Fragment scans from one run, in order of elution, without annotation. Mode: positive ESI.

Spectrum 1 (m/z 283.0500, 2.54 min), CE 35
- +++ [over 30%]: 250.254; 224.992; 215.271; 178.224; 176.194; 126.126; 93.040; 61.060; 55.027

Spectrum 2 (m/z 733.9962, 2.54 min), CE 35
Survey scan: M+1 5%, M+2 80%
- +++ [over 30%]: 360.978; 358.981; 307.975; 305.978; 303.981; 199.971; 197.974; 110.991; 108.993; 91.967

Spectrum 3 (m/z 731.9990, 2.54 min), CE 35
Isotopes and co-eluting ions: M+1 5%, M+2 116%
- +++ [over 30%]: 358.981; 356.984; 305.978; 303.981; 197.974; 108.993; 91.967
- ++ [10 to 30%]: 360.978; 199.971; 110.991

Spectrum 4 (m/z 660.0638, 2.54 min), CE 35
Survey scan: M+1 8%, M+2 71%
- +++ [over 30%]: 287.045; 285.048; 283.051; 179.041; 177.044; 88.064
- ++ [10 to 30%]: 340.049; 338.052; 90.061; 71.037

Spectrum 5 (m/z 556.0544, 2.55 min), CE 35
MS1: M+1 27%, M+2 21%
- +++ [over 30%]: 342.046; 340.048; 289.043; 287.045; 285.049; 181.038; 179.041; 177.044; 90.061; 88.064

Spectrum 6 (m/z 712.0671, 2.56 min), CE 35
- +++ [over 30%]: 338.052; 287.045; 285.048; 283.051; 179.041; 177.044; 88.064
- ++ [10 to 30%]: 340.049; 336.055; 71.037

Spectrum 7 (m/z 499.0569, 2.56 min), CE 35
- +++ [over 30%]: 179.041; 177.044; 90.061; 88.064; 71.038
- ++ [10 to 30%]: 285.049; 283.051; 181.038; 105.090
- + [up to 10%]: 287.045

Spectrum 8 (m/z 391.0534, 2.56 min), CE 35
- +++ [over 30%]: 149.024; 88.064
- ++ [10 to 30%]: 179.202; 179.041; 125.875; 102.939; 94.056; 90.940; 85.984; 83.073

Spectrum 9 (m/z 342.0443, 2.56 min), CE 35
- +++ [over 30%]: 173.578; 173.558; 173.548; 90.061; 59.320
- ++ [10 to 30%]: 234.917; 136.452; 108.531; 92.718; 67.599

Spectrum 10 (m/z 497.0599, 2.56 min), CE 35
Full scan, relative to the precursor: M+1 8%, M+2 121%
- +++ [over 30%]: 179.041; 177.044; 88.064; 71.037
- ++ [10 to 30%]: 285.048; 283.052; 105.091
- + [up to 10%]: 230.048; 124.041; 90.061

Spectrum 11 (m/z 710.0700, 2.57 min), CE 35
- +++ [over 30%]: 338.052; 336.055; 285.048; 283.051; 179.041; 177.044; 88.064
- ++ [10 to 30%]: 337.052; 284.048; 71.038

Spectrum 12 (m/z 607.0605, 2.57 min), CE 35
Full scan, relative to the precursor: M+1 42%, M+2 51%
- +++ [over 30%]: 340.049; 338.052; 287.045; 285.048; 283.051; 179.041; 177.044; 88.064
- ++ [10 to 30%]: 181.039; 90.061

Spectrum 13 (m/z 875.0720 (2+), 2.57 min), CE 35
- +++ [over 30%]: 473.556; 472.557; 446.056; 393.052; 340.049; 339.050; 338.052; 287.045; 285.048; 179.041

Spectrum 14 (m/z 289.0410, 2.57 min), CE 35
- +++ [over 30%]: 146.093; 146.087; 78.950; 73.893

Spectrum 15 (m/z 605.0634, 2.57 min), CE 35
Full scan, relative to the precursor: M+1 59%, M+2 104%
- +++ [over 30%]: 338.051; 287.045; 285.048; 283.051; 179.041; 177.044; 88.064
- ++ [10 to 30%]: 340.048; 336.054; 71.037

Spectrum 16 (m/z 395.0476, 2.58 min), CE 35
- +++ [over 30%]: 378.268; 377.265
- ++ [10 to 30%]: 285.092; 277.059; 150.013; 150.006; 149.999; 90.061; 88.064; 71.037

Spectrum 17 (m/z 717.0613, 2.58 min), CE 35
- +++ [over 30%]: 181.038; 179.041; 177.044
- ++ [10 to 30%]: 342.046; 340.049; 289.042; 287.045; 285.048
- + [up to 10%]: 338.052; 183.035

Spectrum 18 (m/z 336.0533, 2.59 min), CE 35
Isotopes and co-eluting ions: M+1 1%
- +++ [over 30%]: 177.044; 154.954; 143.844; 112.896; 103.076; 88.064; 71.037; 59.049; 57.070
- ++ [10 to 30%]: 53.932

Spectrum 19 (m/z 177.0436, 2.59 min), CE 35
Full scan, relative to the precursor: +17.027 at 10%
- +++ [over 30%]: 136.062; 90.835; 79.620; 70.377; 63.500; 59.984; 59.545; 59.192; 58.828; 52.424

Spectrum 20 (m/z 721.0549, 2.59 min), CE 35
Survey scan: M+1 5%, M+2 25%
- +++ [over 30%]: 344.043; 342.046; 291.039; 289.042; 287.045; 181.038; 179.041; 90.061; 88.064
- ++ [10 to 30%]: 183.035

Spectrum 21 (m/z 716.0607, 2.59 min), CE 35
- +++ [over 30%]: 340.049; 338.052; 289.042; 287.045; 285.048; 181.038; 179.041; 177.044; 88.064
- ++ [10 to 30%]: 342.046

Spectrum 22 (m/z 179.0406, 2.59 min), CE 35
- +++ [over 30%]: 138.050; 137.046
- ++ [10 to 30%]: 109.847; 106.099

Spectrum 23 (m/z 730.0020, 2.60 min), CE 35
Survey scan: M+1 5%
- +++ [over 30%]: 358.981; 356.984; 305.978; 303.980; 197.974; 108.993; 91.967
- ++ [10 to 30%]: 250.976; 199.971; 110.990

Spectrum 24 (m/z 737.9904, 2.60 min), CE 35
- +++ [over 30%]: 362.975; 360.978; 309.972; 307.975; 305.978; 199.971; 110.991; 108.993; 93.964; 91.967

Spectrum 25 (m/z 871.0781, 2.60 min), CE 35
- +++ [over 30%]: 444.060; 391.055; 340.049; 338.051; 336.054; 285.048; 283.051; 179.042; 177.044
- ++ [10 to 30%]: 88.064

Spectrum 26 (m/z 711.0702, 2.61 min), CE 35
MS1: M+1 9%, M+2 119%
- +++ [over 30%]: 338.052; 285.048; 283.051; 179.041; 177.044; 88.064
- ++ [10 to 30%]: 340.049; 336.055; 287.045; 71.038

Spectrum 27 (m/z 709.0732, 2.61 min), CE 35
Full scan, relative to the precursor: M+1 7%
- +++ [over 30%]: 336.055; 285.048; 283.051; 177.044; 88.064
- ++ [10 to 30%]: 338.052; 230.048; 179.041; 71.038
- + [up to 10%]: 232.045

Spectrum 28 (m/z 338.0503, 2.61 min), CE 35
- +++ [over 30%]: 177.044; 112.896; 88.064
- ++ [10 to 30%]: 268.204; 207.820; 127.935; 105.090; 90.061; 83.118; 71.037

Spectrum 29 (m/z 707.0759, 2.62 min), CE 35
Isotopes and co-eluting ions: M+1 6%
- +++ [over 30%]: 336.055; 283.051; 177.044
- ++ [10 to 30%]: 230.048; 88.064
- + [up to 10%]: 389.058; 71.037

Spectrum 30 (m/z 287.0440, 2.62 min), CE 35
- +++ [over 30%]: 217.688; 213.890; 204.194; 183.658; 157.774; 148.196; 70.870; 52.724

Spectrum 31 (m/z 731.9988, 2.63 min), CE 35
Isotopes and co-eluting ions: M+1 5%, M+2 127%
- +++ [over 30%]: 358.981; 305.978; 303.980; 199.971; 197.974; 108.994; 91.967
- ++ [10 to 30%]: 356.984; 252.974; 110.991

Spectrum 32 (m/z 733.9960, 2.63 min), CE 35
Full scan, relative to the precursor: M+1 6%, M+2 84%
- +++ [over 30%]: 360.978; 358.981; 307.975; 305.978; 199.971; 197.974; 110.991; 108.993; 91.967
- ++ [10 to 30%]: 303.980

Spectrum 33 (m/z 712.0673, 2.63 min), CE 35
- +++ [over 30%]: 338.051; 179.041; 177.044
- ++ [10 to 30%]: 340.049; 339.049; 336.055; 285.048; 283.051; 181.038; 178.041

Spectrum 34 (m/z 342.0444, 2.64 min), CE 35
- +++ [over 30%]: 273.081; 185.191; 158.025; 96.915

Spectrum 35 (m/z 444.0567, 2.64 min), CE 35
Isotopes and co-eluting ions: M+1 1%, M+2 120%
- +++ [over 30%]: 177.044; 88.064; 71.038
- ++ [10 to 30%]: 179.041; 90.061
- + [up to 10%]: 285.049; 283.052; 173.906; 124.041; 105.091

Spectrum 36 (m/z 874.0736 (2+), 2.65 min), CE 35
- +++ [over 30%]: 473.556; 446.055; 393.052; 340.049; 339.050; 338.052; 287.045; 285.048; 179.041; 177.044

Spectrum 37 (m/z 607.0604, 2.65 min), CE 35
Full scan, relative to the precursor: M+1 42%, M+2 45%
- +++ [over 30%]: 561.918; 340.048; 338.052; 287.045; 285.048; 179.041; 177.044; 88.064
- ++ [10 to 30%]: 283.051; 71.037

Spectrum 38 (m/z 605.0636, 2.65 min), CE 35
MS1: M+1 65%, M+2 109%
- +++ [over 30%]: 338.051; 287.045; 285.048; 283.051; 179.041; 177.044; 88.064
- ++ [10 to 30%]: 340.049; 336.055; 71.038

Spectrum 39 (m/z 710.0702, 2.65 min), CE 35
- +++ [over 30%]: 338.052; 336.055; 285.048; 283.051; 179.041; 177.044; 88.064
- ++ [10 to 30%]: 287.045; 284.047; 71.037

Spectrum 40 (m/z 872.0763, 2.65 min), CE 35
- +++ [over 30%]: 446.056; 391.055; 340.049; 338.052; 336.054; 287.045; 285.048; 283.051; 179.041; 177.044

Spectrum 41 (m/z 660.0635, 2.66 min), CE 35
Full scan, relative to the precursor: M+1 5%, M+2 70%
- +++ [over 30%]: 340.049; 287.045; 285.048; 283.051; 179.041; 177.044; 88.064
- ++ [10 to 30%]: 338.051; 90.061; 71.037

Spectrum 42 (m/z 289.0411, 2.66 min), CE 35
- +++ [over 30%]: 285.051; 182.569; 97.684; 84.800; 75.385; 72.046; 67.986; 64.455; 57.364; 52.190

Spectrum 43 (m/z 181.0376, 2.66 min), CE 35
- +++ [over 30%]: 173.547; 139.346; 118.326; 97.384; 73.865; 65.464; 60.604; 55.904; 51.611; 50.220

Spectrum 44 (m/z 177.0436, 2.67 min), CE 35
- +++ [over 30%]: 152.841; 150.905; 144.032; 116.039; 114.015; 60.984

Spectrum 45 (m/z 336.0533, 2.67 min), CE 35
- +++ [over 30%]: 197.156; 177.044; 112.896; 103.076; 88.064; 85.102; 71.037; 59.049; 57.070; 56.962

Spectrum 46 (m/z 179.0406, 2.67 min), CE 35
- +++ [over 30%]: 138.049; 137.046; 64.909; 59.041

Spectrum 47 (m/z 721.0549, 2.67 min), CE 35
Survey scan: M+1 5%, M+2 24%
- +++ [over 30%]: 342.046; 291.039; 289.042; 287.045; 181.038; 179.041; 90.061; 88.064
- ++ [10 to 30%]: 344.042; 285.048

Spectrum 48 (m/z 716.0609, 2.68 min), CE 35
- +++ [over 30%]: 342.046; 340.049; 338.052; 289.042; 287.045; 285.048; 181.038; 179.041; 177.044; 88.064

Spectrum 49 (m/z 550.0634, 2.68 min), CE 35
- +++ [over 30%]: 338.052; 336.054; 285.048; 283.051; 179.041; 177.044; 88.064
- ++ [10 to 30%]: 391.055; 71.037
- + [up to 10%]: 389.056

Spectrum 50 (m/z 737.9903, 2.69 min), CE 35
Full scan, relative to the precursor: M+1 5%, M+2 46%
- +++ [over 30%]: 362.976; 360.978; 309.972; 307.975; 305.978; 199.971; 110.991; 108.993; 93.964; 91.967

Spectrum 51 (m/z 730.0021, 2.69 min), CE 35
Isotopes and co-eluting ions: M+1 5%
- +++ [over 30%]: 358.981; 356.984; 305.978; 303.980; 197.974; 108.993; 91.967
- ++ [10 to 30%]: 250.977; 199.971
- + [up to 10%]: 126.020

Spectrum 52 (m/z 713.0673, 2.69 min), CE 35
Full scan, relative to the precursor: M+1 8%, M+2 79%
- +++ [over 30%]: 179.042; 177.044
- ++ [10 to 30%]: 340.049; 338.052; 287.045; 285.048; 181.038
- + [up to 10%]: 342.046; 336.055; 283.051

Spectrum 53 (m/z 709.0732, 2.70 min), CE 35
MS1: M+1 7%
- +++ [over 30%]: 336.055; 285.048; 283.051; 177.044; 88.064
- ++ [10 to 30%]: 338.052; 230.048; 179.041; 71.037
- + [up to 10%]: 232.045

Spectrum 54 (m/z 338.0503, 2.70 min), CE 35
- +++ [over 30%]: 179.041; 88.064; 71.037
- ++ [10 to 30%]: 246.154; 242.034; 177.044; 165.010; 145.151; 137.027; 61.946

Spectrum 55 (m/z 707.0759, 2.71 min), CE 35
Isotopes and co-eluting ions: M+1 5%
- +++ [over 30%]: 336.055; 283.051; 177.044
- ++ [10 to 30%]: 88.064
- + [up to 10%]: 389.058; 230.048; 71.038

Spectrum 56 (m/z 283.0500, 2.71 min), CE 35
- +++ [over 30%]: 142.120; 134.097; 131.908

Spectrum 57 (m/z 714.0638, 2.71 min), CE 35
- +++ [over 30%]: 340.049; 338.052; 287.045; 285.048; 283.051; 179.041; 177.044; 88.064
- ++ [10 to 30%]: 339.049; 181.038

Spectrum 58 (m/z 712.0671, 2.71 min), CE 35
- +++ [over 30%]: 338.052; 287.045; 285.048; 283.051; 179.041; 177.044; 88.064
- ++ [10 to 30%]: 340.049; 336.055; 71.037

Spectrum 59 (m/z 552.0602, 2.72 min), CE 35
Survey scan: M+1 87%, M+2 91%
- +++ [over 30%]: 338.052; 287.046; 285.048; 283.051; 179.041; 177.044; 88.064
- ++ [10 to 30%]: 340.049; 90.061; 71.038

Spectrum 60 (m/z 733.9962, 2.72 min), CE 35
- +++ [over 30%]: 360.978; 358.981; 307.975; 305.978; 199.971; 197.974; 108.993; 91.967
- ++ [10 to 30%]: 303.980; 110.991

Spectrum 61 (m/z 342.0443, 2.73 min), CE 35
- +++ [over 30%]: 335.557; 195.286; 97.539; 94.410; 90.061; 56.948; 55.852; 55.463

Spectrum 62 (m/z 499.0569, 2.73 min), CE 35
- +++ [over 30%]: 179.041; 177.044; 90.061; 88.064; 71.038
- ++ [10 to 30%]: 285.048; 283.052; 181.038; 105.091
- + [up to 10%]: 73.034

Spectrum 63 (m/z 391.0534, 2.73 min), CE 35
- +++ [over 30%]: 177.044; 149.024; 88.064
- ++ [10 to 30%]: 311.034; 266.126; 130.143; 104.889; 71.037; 67.923; 53.032

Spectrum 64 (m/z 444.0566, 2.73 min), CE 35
- +++ [over 30%]: 177.044; 88.064; 71.038
- ++ [10 to 30%]: 285.049; 283.051; 179.041; 90.061
- + [up to 10%]: 272.920; 118.112; 73.034

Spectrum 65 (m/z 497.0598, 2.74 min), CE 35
- +++ [over 30%]: 179.041; 177.044; 88.064; 71.038
- ++ [10 to 30%]: 283.051; 105.090; 90.061
- + [up to 10%]: 438.238; 285.048; 124.040

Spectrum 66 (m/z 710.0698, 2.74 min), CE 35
- +++ [over 30%]: 338.052; 336.055; 285.048; 283.051; 179.041; 177.044; 88.064
- ++ [10 to 30%]: 337.052; 284.047; 71.037

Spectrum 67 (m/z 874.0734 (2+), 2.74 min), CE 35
- +++ [over 30%]: 473.556; 472.557; 446.056; 340.049; 339.050; 338.052; 287.045; 285.048; 179.041; 177.044

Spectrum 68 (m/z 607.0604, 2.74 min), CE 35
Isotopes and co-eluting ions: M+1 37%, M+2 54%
- +++ [over 30%]: 340.049; 338.051; 287.045; 285.048; 283.051; 179.041; 177.044; 88.064
- ++ [10 to 30%]: 181.038; 90.061

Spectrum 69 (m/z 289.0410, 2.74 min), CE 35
- +++ [over 30%]: 227.797; 151.994; 99.043; 57.070

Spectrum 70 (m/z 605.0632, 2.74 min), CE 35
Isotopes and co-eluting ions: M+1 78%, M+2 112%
- +++ [over 30%]: 338.052; 287.045; 285.048; 283.051; 179.041; 177.044; 88.064
- ++ [10 to 30%]: 340.050; 336.054; 71.037

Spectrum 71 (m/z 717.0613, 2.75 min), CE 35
- +++ [over 30%]: 181.038; 179.041; 177.044
- ++ [10 to 30%]: 342.046; 340.049; 289.042; 287.045; 285.048
- + [up to 10%]: 338.052; 183.035

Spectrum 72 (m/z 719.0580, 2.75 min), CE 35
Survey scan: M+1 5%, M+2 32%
- +++ [over 30%]: 342.046; 289.042; 287.045; 285.048; 181.038; 179.041; 90.061; 88.064
- ++ [10 to 30%]: 340.049; 291.039

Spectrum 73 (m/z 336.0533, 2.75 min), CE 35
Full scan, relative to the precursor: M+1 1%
- +++ [over 30%]: 172.940; 112.896; 107.033; 103.076; 88.064; 71.086; 71.037; 67.068; 59.049; 57.070

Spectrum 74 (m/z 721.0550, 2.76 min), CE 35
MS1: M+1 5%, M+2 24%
- +++ [over 30%]: 342.046; 291.039; 289.042; 287.045; 181.038; 179.041; 90.061; 88.064
- ++ [10 to 30%]: 344.043; 285.048

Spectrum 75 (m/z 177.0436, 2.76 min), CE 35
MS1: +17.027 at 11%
- +++ [over 30%]: 173.536; 133.501; 109.525; 67.861; 57.004; 55.553; 53.420

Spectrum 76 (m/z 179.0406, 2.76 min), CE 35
- +++ [over 30%]: 158.105; 151.933; 137.046; 135.075; 117.929; 65.963; 65.012

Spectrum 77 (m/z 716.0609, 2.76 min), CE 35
- +++ [over 30%]: 340.049; 338.051; 289.042; 287.045; 285.048; 181.038; 179.041; 177.044; 88.064
- ++ [10 to 30%]: 90.061

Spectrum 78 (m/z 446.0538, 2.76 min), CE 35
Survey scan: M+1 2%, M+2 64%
- +++ [over 30%]: 179.041; 99.044; 90.061; 88.064; 71.037
- ++ [10 to 30%]: 285.048; 243.834; 177.044; 105.090; 73.034

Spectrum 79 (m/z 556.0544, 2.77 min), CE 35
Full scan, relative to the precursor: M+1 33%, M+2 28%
- +++ [over 30%]: 342.045; 340.048; 289.042; 287.046; 285.048; 181.038; 179.041; 177.044; 90.061; 88.064

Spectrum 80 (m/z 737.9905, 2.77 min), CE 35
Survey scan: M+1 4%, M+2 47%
- +++ [over 30%]: 362.975; 360.978; 309.972; 307.975; 305.978; 199.971; 110.991; 108.993; 93.964; 91.967

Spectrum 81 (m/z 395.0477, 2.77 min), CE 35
- +++ [over 30%]: 378.266; 377.264; 290.277; 154.974; 105.146; 88.064

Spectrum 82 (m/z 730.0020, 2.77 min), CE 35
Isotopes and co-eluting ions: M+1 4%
- +++ [over 30%]: 358.981; 356.984; 305.978; 303.980; 197.974; 108.993; 91.967
- ++ [10 to 30%]: 250.977; 199.971
- + [up to 10%]: 252.974

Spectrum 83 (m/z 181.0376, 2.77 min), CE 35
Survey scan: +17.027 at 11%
- +++ [over 30%]: 116.986; 98.976
- ++ [10 to 30%]: 150.057; 150.007; 149.999; 149.991; 149.972; 149.963; 133.098; 66.059

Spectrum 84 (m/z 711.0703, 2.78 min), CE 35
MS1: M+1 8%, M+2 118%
- +++ [over 30%]: 179.041; 177.044
- ++ [10 to 30%]: 338.052; 336.055; 285.048; 283.051
- + [up to 10%]: 340.049; 287.045; 181.038

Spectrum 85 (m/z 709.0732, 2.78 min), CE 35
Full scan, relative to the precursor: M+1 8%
- +++ [over 30%]: 336.055; 285.048; 283.051; 177.044; 88.064
- ++ [10 to 30%]: 338.052; 230.048; 179.041; 71.037
- + [up to 10%]: 232.045

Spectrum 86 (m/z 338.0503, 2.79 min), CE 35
- +++ [over 30%]: 167.351; 125.643; 112.896; 89.682; 89.168; 88.064; 79.518; 78.614; 71.037; 60.703

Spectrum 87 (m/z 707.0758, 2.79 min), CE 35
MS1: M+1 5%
- +++ [over 30%]: 336.055; 283.051; 177.044
- ++ [10 to 30%]: 88.064
- + [up to 10%]: 389.057; 230.047; 71.038

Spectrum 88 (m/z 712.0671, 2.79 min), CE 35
- +++ [over 30%]: 338.052; 287.045; 285.048; 283.051; 179.041; 177.044; 88.064
- ++ [10 to 30%]: 340.049; 336.054; 71.037

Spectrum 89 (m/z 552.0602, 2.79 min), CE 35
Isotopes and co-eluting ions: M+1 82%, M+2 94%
- +++ [over 30%]: 338.052; 287.045; 285.048; 283.052; 179.041; 177.044; 88.064
- ++ [10 to 30%]: 340.049; 336.054; 71.037

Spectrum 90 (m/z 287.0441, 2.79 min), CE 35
- +++ [over 30%]: 223.050; 213.191; 206.107; 206.096; 93.129; 83.891

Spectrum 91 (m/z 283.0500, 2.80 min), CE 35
- +++ [over 30%]: 263.075; 199.635; 173.537; 103.662; 95.755; 91.360; 76.183; 69.066; 57.324; 52.877

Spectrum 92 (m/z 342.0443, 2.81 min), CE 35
- +++ [over 30%]: 229.156; 95.892; 86.097; 70.066; 53.955; 51.955

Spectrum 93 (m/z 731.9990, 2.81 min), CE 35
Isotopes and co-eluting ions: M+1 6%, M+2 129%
- +++ [over 30%]: 358.981; 305.978; 303.981; 197.974; 108.993; 91.967
- ++ [10 to 30%]: 356.984; 307.975; 199.971; 110.991

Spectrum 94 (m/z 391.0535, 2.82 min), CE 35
- +++ [over 30%]: 285.722; 149.024; 127.866; 99.047; 57.070
- ++ [10 to 30%]: 239.070; 115.139; 114.853; 55.076

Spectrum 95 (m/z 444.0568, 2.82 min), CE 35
- +++ [over 30%]: 310.384; 224.999; 177.875; 177.044; 121.018; 88.064; 82.895

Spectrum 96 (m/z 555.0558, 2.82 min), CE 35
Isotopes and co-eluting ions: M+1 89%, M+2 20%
- +++ [over 30%]: 539.864; 494.325; 441.802; 403.477; 340.046; 320.930; 243.167; 179.041; 138.108; 60.901

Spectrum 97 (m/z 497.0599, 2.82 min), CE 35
- +++ [over 30%]: 444.288; 426.393; 186.819; 177.044; 146.884; 139.941; 90.089; 88.064

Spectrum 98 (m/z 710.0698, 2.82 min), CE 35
- +++ [over 30%]: 338.052; 285.048; 283.051; 179.041; 177.044; 88.064
- ++ [10 to 30%]: 527.385; 359.695; 336.054; 142.940

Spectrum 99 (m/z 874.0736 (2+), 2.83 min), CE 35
- +++ [over 30%]: 600.505; 499.059; 446.054; 387.655; 342.044; 340.049; 339.050; 338.051; 98.888; 57.065

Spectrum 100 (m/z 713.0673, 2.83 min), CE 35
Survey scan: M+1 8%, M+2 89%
- +++ [over 30%]: 338.052; 285.048; 179.041; 177.044
- ++ [10 to 30%]: 340.049; 287.045; 283.051; 181.038
- + [up to 10%]: 336.055

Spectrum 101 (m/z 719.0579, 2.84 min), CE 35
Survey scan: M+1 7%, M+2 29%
- +++ [over 30%]: 342.046; 289.042; 287.046; 285.048; 181.038; 179.041; 90.061
- ++ [10 to 30%]: 344.042; 340.049; 88.064

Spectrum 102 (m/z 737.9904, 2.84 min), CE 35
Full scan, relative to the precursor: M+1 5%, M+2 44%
- +++ [over 30%]: 362.976; 360.978; 309.972; 307.975; 305.978; 199.971; 110.991; 108.993; 93.964; 91.967

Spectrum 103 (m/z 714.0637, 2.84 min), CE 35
- +++ [over 30%]: 288.006; 287.045; 285.048; 179.041; 88.064
- ++ [10 to 30%]: 617.228; 510.694; 283.051; 182.000; 177.044

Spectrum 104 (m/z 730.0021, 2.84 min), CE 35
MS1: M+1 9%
- +++ [over 30%]: 358.981; 356.984; 305.978; 303.980; 197.974; 108.993; 91.967
- ++ [10 to 30%]: 250.977; 199.971
- + [up to 10%]: 252.974

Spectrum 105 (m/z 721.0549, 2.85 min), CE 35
- +++ [over 30%]: 661.532; 652.072; 647.337; 481.354; 348.337; 289.043; 287.045; 240.954; 181.038; 64.980

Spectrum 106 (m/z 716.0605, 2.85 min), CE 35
- +++ [over 30%]: 617.216; 575.508; 559.107; 473.949; 312.693; 293.701; 290.004; 183.996; 161.853; 93.019

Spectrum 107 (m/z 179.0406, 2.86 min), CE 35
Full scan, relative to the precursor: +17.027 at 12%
- +++ [over 30%]: 173.546
- ++ [10 to 30%]: 157.410; 137.046; 100.614; 93.228; 81.522; 67.046; 55.231; 52.169; 50.033

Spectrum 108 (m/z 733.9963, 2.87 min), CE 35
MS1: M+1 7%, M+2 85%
- +++ [over 30%]: 360.978; 358.981; 307.974; 305.977; 199.971; 197.974; 108.994; 91.967
- ++ [10 to 30%]: 303.980; 110.991

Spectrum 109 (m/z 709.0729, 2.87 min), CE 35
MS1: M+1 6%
- +++ [over 30%]: 338.051; 285.048; 283.051; 177.044; 88.064
- ++ [10 to 30%]: 673.641; 591.306; 561.637; 336.056; 200.892

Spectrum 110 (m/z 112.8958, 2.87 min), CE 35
- +++ [over 30%]: 112.896; 110.022; 87.913; 82.930

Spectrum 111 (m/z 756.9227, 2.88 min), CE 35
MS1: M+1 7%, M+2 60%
- +++ [over 30%]: 383.904; 381.908; 379.912; 328.905; 326.907; 273.904; 220.900; 131.920; 129.923; 112.896

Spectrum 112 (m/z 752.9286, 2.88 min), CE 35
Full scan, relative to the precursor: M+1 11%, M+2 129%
- +++ [over 30%]: 379.911; 377.914; 326.907; 324.910; 220.900; 218.903; 129.923; 112.896
- ++ [10 to 30%]: 381.908; 131.920

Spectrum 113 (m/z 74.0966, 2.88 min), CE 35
- +++ [over 30%]: 74.097
- + [up to 10%]: 61.552

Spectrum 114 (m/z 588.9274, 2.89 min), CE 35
- +++ [over 30%]: 565.916; 516.190; 409.765; 406.411; 380.791; 372.007; 228.815; 108.113; 92.002; 72.880

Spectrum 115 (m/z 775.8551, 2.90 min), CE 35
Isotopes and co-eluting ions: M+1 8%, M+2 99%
- +++ [over 30%]: 402.837; 400.840; 349.834; 347.837; 294.833; 241.830; 239.833; 188.826; 186.829
- ++ [10 to 30%]: 243.827

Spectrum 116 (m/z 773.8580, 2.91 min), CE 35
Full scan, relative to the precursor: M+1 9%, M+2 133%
- +++ [over 30%]: 400.840; 347.836; 241.830; 239.832; 188.826; 186.829
- ++ [10 to 30%]: 402.837; 398.843; 345.839; 292.836

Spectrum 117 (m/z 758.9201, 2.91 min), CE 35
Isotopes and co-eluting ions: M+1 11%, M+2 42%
- +++ [over 30%]: 383.905; 381.907; 330.901; 328.904; 222.897; 220.901; 131.920; 129.923; 114.893; 112.896

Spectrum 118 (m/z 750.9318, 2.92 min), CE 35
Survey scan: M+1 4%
- +++ [over 30%]: 379.911; 377.914; 326.907; 324.910; 218.903; 129.923; 112.896
- ++ [10 to 30%]: 568.116; 271.907; 220.900

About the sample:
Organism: Vibrio cholerae
Instrument: Thermo Fusion Orbitrap
Study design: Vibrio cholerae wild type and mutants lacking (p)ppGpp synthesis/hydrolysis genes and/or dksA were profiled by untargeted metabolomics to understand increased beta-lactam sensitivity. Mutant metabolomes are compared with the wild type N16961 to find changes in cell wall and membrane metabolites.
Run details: method: hilic pos; material: bacterial cells; strain: N16961 background; sample source: Bacterial origin; factor: mutanat
Study: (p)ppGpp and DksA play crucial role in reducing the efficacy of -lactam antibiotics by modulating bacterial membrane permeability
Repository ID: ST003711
